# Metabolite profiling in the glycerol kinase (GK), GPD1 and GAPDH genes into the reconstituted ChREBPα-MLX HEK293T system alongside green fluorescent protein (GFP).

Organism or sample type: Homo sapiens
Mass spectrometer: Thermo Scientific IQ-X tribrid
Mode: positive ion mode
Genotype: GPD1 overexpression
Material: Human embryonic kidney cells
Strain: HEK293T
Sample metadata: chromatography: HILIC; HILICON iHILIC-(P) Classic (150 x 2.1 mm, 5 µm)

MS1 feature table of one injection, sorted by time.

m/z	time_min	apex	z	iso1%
223.025	12.64	7.2e4	-	-
84.083	12.64	6.1e4	-	-
340.191	12.64	5.4e4	-	-
546.300	12.64	5.3e4	1	24
147.124	12.64	5.3e4	-	-
273.654	12.66	5.2e5	2	21
228.113	12.66	5.1e4	-	-
174.124	12.69	8.1e4	-	-
228.110	12.69	4.3e4	-	-
111.092	12.69	3.9e4	-	-
188.140	12.72	3.5e5	1	9
250.051	12.72	3.2e5	1	8
266.056	12.72	1.5e5	1	12
366.194	12.77	6.5e4	2	33
330.676	12.77	5.5e4	2	33
302.165	12.79	4.3e4	2	27
337.900	12.82	1.6e5	-	-
157.170	12.93	1.4e5	1	12
120.102	12.93	4.8e4	-	-
175.112	12.95	1.1e5	-	-
175.108	12.95	4.8e4	-	-
127.098	12.98	7.0e5	1	5
112.087	12.98	3.5e5	1	6
176.116	12.98	1.7e5	1	6
386.208	12.98	1.3e5	1	16
213.075	12.98	9.4e4	-	-
129.114	12.98	7.5e4	-	-
158.093	12.98	7.1e4	-	-
402.212	12.98	5.7e4	-	-
197.101	12.98	5.0e4	-	-
173.104	12.98	3.7e4	-	-
145.109	13.01	1.2e5	-	-
175.126	13.01	8.8e4	-	-
174.088	13.01	4.9e4	-	-
146.093	13.01	3.6e4	-	-
128.071	13.11	2.2e5	-	-
90.091	13.11	1.9e5	-	-
102.128	13.11	1.7e5	-	-
230.635	13.11	4.7e4	-	-
144.113	13.27	8.5e4	-	-
